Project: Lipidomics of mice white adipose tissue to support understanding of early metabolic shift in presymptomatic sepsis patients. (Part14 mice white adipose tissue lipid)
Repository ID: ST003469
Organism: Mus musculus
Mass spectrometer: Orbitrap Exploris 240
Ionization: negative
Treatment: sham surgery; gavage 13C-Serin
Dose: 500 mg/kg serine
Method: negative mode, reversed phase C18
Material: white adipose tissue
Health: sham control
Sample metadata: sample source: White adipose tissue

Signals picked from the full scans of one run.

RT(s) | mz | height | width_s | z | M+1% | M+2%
804 | 1254.103 | 6.1e5 | 8 | - | - | -
804 | 802.575 | 3.9e5 | 4 | - | - | -
804 | 1219.128 | 3.5e5 | 17 | 1 | 78 | -
805 | 1314.068 | 3.0e5 | 16 | - | - | -
805 | 1249.196 | 2.8e5 | 3 | 1 | 76 | -
806 | 744.139 | 1.1e6 | 3 | 1 | 72 | 26
806 | 743.139 | 1.0e6 | 5 | - | - | -
806 | 1019.221 | 8.7e5 | 3 | - | - | -
806 | 1241.075 | 4.6e5 | 12 | - | - | -
806 | 1022.220 | 3.7e5 | 3 | - | - | -
806 | 941.204 | 3.1e5 | 3 | 1 | 72 | -
806 | 987.231 | 2.2e5 | 3 | - | - | -
806 | 727.108 | 2.5e5 | 7 | - | - | -
808 | 1127.175 | 3.6e5 | 4 | - | - | -
808 | 1042.193 | 2.6e5 | 3 | - | - | -
809 | 896.154 | 1.9e6 | 3 | 1 | 47 | -
809 | 1205.099 | 1.2e6 | 3 | - | - | -
809 | 1215.137 | 1.1e6 | 5 | 1 | 97 | 64
809 | 1037.195 | 1.0e6 | 5 | 1 | 90 | 93
809 | 1204.097 | 9.8e5 | 3 | - | - | -
809 | 1156.186 | 7.1e5 | 16 | - | - | -
809 | 1024.177 | 6.4e5 | 5 | - | - | -
809 | 1103.167 | 5.1e5 | 5 | 1 | 58 | -
809 | 1115.143 | 2.8e5 | 5 | - | - | -
809 | 1098.095 | 2.3e5 | 4 | - | - | -
810 | 1152.188 | 2.2e6 | 12 | 1 | 93 | 80
810 | 1033.184 | 1.8e6 | 5 | 1 | 71 | 79
810 | 1206.099 | 1.5e6 | 3 | 1 | 71 | 60
810 | 1181.202 | 9.7e5 | 12 | - | - | -
810 | 1056.090 | 6.5e5 | 3 | 1 | 83 | 77
810 | 1185.179 | 5.0e5 | 3 | 1 | 76 | 93
810 | 1055.091 | 4.7e5 | 6 | - | - | -
810 | 935.203 | 4.4e5 | 3 | - | - | -
810 | 1126.174 | 4.1e5 | 11 | - | - | -
810 | 1116.142 | 3.9e5 | 10 | - | - | -
810 | 1115.057 | 3.7e5 | 3 | - | - | -
810 | 937.201 | 2.9e5 | 3 | - | - | -
810 | 1124.168 | 2.8e5 | 4 | - | - | -
810 | 1246.079 | 2.2e5 | 5 | - | - | -
810 | 1310.071 | 3.2e5 | 17 | 1 | 109 | -
812 | 1040.121 | 1.8e6 | 3 | 1 | 91 | 101
812 | 1032.091 | 1.7e6 | 3 | 1 | 82 | 62
812 | 1031.094 | 1.4e6 | 3 | - | - | -
812 | 1265.228 | 9.1e5 | 5 | 1 | 114 | -
812 | 1050.150 | 7.0e5 | 3 | 1 | 63 | -
812 | 1269.226 | 7.0e5 | 6 | 1 | 51 | -
812 | 461.116 | 5.4e5 | 3 | - | - | -
812 | 639.127 | 4.9e5 | 5 | - | - | -
812 | 1313.070 | 4.7e5 | 15 | - | - | -
812 | 1239.165 | 3.9e5 | 3 | - | - | -
812 | 833.189 | 1.3e6 | 4 | 1 | 74 | 79
812 | 1278.101 | 8.5e5 | 3 | 1 | 104 | -
812 | 1277.101 | 6.2e5 | 3 | - | - | -
812 | 1303.202 | 3.0e5 | 7 | - | - | -
813 | 728.559 | 1.5e6 | 5 | 1 | 56 | -
813 | 1108.114 | 6.6e5 | 3 | 1 | 90 | -
813 | 1205.277 | 3.3e5 | 3 | - | - | -
813 | 729.178 | 2.5e5 | 3 | - | - | -
814 | 1120.141 | 1.8e6 | 3 | 1 | 68 | -
814 | 1109.250 | 1.5e6 | 3 | - | - | -
814 | 1118.145 | 1.2e6 | 3 | 1 | 86 | -
814 | 1128.174 | 1.0e6 | 3 | - | - | -
814 | 1112.246 | 8.1e5 | 3 | - | - | -
814 | 845.152 | 4.7e5 | 2 | - | - | -
814 | 850.111 | 4.0e5 | 5 | 1 | 60 | -
814 | 921.150 | 1.5e6 | 3 | 1 | 92 | 72
814 | 949.162 | 1.3e6 | 3 | 1 | 72 | -
814 | 1233.199 | 1.0e6 | 3 | - | - | -
814 | 936.203 | 6.6e5 | 4 | - | - | -
814 | 311.169 | 5.7e5 | 27 | - | - | -
814 | 715.054 | 4.9e5 | 5 | - | - | -
815 | 778.574 | 1.0e6 | 4 | 1 | 66 | -
815 | 1071.166 | 2.2e6 | 7 | 1 | 94 | 72
815 | 925.662 | 1.5e6 | 5 | 1 | 92 | -
815 | 1255.147 | 1.4e6 | 10 | - | - | -
815 | 935.111 | 1.3e6 | 8 | 1 | 81 | 95
815 | 567.088 | 9.3e5 | 5 | - | - | -
815 | 995.076 | 5.2e5 | 8 | - | - | -
816 | 1175.112 | 1.8e6 | 3 | 1 | 62 | -
816 | 203.074 | 1.6e6 | 4 | - | - | -
816 | 1222.184 | 1.2e6 | 6 | 1 | 110 | 61
816 | 1328.193 | 1.2e6 | 4 | 1 | 59 | -
816 | 201.071 | 1.1e6 | 5 | - | - | -
816 | 1221.183 | 8.7e5 | 6 | - | - | -
816 | 227.495 | 8.2e5 | 4 | - | - | -
816 | 1207.269 | 6.9e5 | 3 | - | - | -
816 | 1131.133 | 6.7e5 | 5 | 1 | 88 | -
816 | 1075.166 | 6.5e5 | 8 | - | - | -
816 | 847.645 | 6.5e5 | 4 | - | - | -
816 | 293.577 | 5.8e5 | 3 | - | - | -
817 | 877.213 | 2.4e6 | 3 | 1 | 59 | 80
817 | 996.077 | 8.2e5 | 6 | - | - | -
817 | 293.827 | 7.0e5 | 3 | - | - | -
817 | 227.492 | 6.9e5 | 5 | - | - | -
817 | 939.102 | 6.4e5 | 5 | - | - | -
817 | 1227.207 | 6.2e5 | 5 | - | - | -
817 | 1193.099 | 5.4e5 | 5 | - | - | -
817 | 1133.133 | 9.5e5 | 8 | - | - | -
818 | 861.182 | 2.0e6 | 3 | 1 | 81 | 55
818 | 899.646 | 1.4e6 | 5 | - | - | -
818 | 595.121 | 1.3e6 | 6 | - | - | -
818 | 889.196 | 9.1e5 | 3 | 1 | 52 | 72
818 | 967.634 | 5.6e5 | 3 | - | - | -
818 | 640.128 | 5.5e5 | 3 | - | - | -
819 | 1272.208 | 1.6e6 | 10 | 1 | 101 | 95
819 | 1256.145 | 1.3e6 | 9 | 1 | 71 | 44
819 | 1253.149 | 1.2e6 | 8 | - | - | -
819 | 1252.147 | 8.9e5 | 8 | - | - | -
819 | 1291.172 | 8.3e5 | 15 | - | - | -
819 | 1276.210 | 7.9e5 | 6 | - | - | -
819 | 892.196 | 6.2e5 | 2 | - | - | -
819 | 1103.181 | 6.2e5 | 8 | - | - | -
819 | 955.123 | 2.7e5 | 3 | - | - | -
819 | 728.108 | 2.6e5 | 3 | - | - | -
819 | 1152.189 | 1.9e6 | 5 | - | - | -
819 | 1254.147 | 1.7e6 | 8 | - | - | -
819 | 1151.189 | 1.6e6 | 5 | - | - | -
819 | 1183.196 | 5.4e5 | 3 | 1 | 67 | -
820 | 1153.187 | 2.2e6 | 5 | 1 | 87 | 69
820 | 1262.180 | 1.8e6 | 10 | 1 | 123 | -
820 | 1214.144 | 4.8e5 | 3 | 1 | 82 | -
820 | 1382.219 | 4.0e5 | 15 | - | - | -
820 | 1278.193 | 2.3e5 | 7 | - | - | -
821 | 1213.157 | 5.3e5 | 7 | - | - | -
821 | 1211.154 | 5.1e5 | 4 | - | - | -
821 | 1181.181 | 1.1e6 | 8 | - | - | -
821 | 1289.172 | 7.3e5 | 9 | 1 | 109 | -
821 | 1292.172 | 6.3e5 | 6 | 1 | 63 | -
821 | 1129.262 | 3.9e5 | 3 | 1 | 81 | 87
821 | 851.110 | 2.5e5 | 12 | - | - | -
821 | 1260.139 | 2.2e5 | 3 | - | - | -
822 | 1275.208 | 8.8e5 | 10 | - | - | -
822 | 1371.148 | 8.2e5 | 6 | 1 | 51 | 31
822 | 683.527 | 8.0e5 | 4 | 1 | 36 | -
822 | 1325.105 | 6.5e5 | 4 | - | - | -
822 | 1323.105 | 5.0e5 | 4 | - | - | -
822 | 844.651 | 4.4e5 | 4 | - | - | -
822 | 754.574 | 3.2e5 | 3 | - | - | -
822 | 316.948 | 2.4e5 | 14 | - | - | -
823 | 206.973 | 9.0e5 | 15 | - | - | -
823 | 764.384 | 3.1e5 | 3 | - | - | -
823 | 1278.299 | 2.9e5 | 6 | - | - | -
823 | 1385.161 | 2.9e5 | 4 | 1 | 136 | -
823 | 445.084 | 2.7e5 | 14 | - | - | -
823 | 1392.292 | 2.2e5 | 3 | 1 | 97 | -
823 | 1205.060 | 1.2e6 | 5 | 1 | 115 | -
823 | 1102.185 | 1.1e6 | 12 | - | - | -
823 | 1010.131 | 1.1e6 | 10 | 1 | 78 | 77
823 | 1327.194 | 1.1e6 | 20 | - | - | -
823 | 1009.130 | 1.0e6 | 11 | - | - | -
823 | 235.926 | 6.6e5 | 24 | - | - | -
823 | 1295.109 | 5.6e5 | 7 | 1 | 120 | -
823 | 1225.184 | 3.4e5 | 5 | 1 | 51 | -
823 | 1104.182 | 3.3e5 | 8 | - | - | -
823 | 1146.185 | 3.2e5 | 4 | 1 | 94 | -
823 | 754.356 | 2.8e5 | 3 | - | - | -
823 | 1389.166 | 2.1e5 | 4 | - | - | -
824 | 1251.065 | 6.7e5 | 4 | 1 | 108 | -
824 | 1084.148 | 6.6e5 | 4 | - | - | -
824 | 1065.222 | 5.7e5 | 3 | - | - | -
824 | 925.663 | 5.1e5 | 4 | - | - | -
824 | 1077.116 | 3.1e5 | 3 | - | - | -
824 | 1067.222 | 3.0e5 | 3 | - | - | -
824 | 1416.155 | 2.6e5 | 5 | - | - | -
824 | 1070.097 | 2.5e5 | 6 | - | - | -
825 | 1271.224 | 4.1e5 | 10 | - | - | -
825 | 1058.243 | 2.9e5 | 3 | - | - | -
825 | 1094.176 | 2.9e5 | 3 | - | - | -
825 | 1085.219 | 7.5e5 | 4 | 1 | 89 | 107
825 | 1338.068 | 5.6e5 | 6 | 1 | 104 | -
825 | 310.931 | 4.8e5 | 16 | - | - | -
825 | 378.918 | 4.3e5 | 11 | - | - | -
825 | 1027.244 | 4.3e5 | 5 | 1 | 54 | 37
825 | 977.231 | 4.3e5 | 5 | - | - | -
825 | 1379.220 | 4.0e5 | 14 | - | - | -
825 | 1341.066 | 4.0e5 | 9 | - | - | -
825 | 1385.071 | 3.8e5 | 4 | - | - | -
825 | 1337.067 | 3.7e5 | 7 | - | - | -
825 | 1040.123 | 3.5e5 | 5 | - | - | -
825 | 1026.245 | 3.3e5 | 7 | - | - | -
825 | 1383.216 | 2.4e5 | 13 | - | - | -
825 | 715.573 | 2.4e5 | 3 | - | - | -
826 | 521.082 | 2.1e6 | 4 | 1 | 37 | 27
826 | 861.183 | 1.6e6 | 4 | 1 | 72 | 52
826 | 1050.150 | 7.6e5 | 5 | 1 | 70 | 76
826 | 661.109 | 7.2e5 | 4 | - | - | -
826 | 709.542 | 6.0e5 | 5 | 1 | 41 | -
826 | 978.231 | 5.2e5 | 5 | 1 | 96 | 43
826 | 662.110 | 5.2e5 | 4 | 1 | 54 | -
826 | 1192.224 | 5.0e5 | 5 | - | - | -
826 | 834.189 | 4.2e5 | 4 | - | - | -
826 | 1324.306 | 4.2e5 | 3 | 1 | 104 | -
826 | 1182.195 | 3.1e5 | 6 | - | - | -
826 | 514.893 | 3.0e5 | 9 | - | - | -
826 | 1323.304 | 2.7e5 | 6 | - | - | -
826 | 653.089 | 2.7e5 | 3 | - | - | -
826 | 1185.199 | 2.7e5 | 5 | - | - | -
826 | 1441.189 | 2.4e5 | 12 | - | - | -
826 | 1025.260 | 2.1e5 | 7 | - | - | -
827 | 968.227 | 2.1e6 | 4 | 1 | 78 | 86
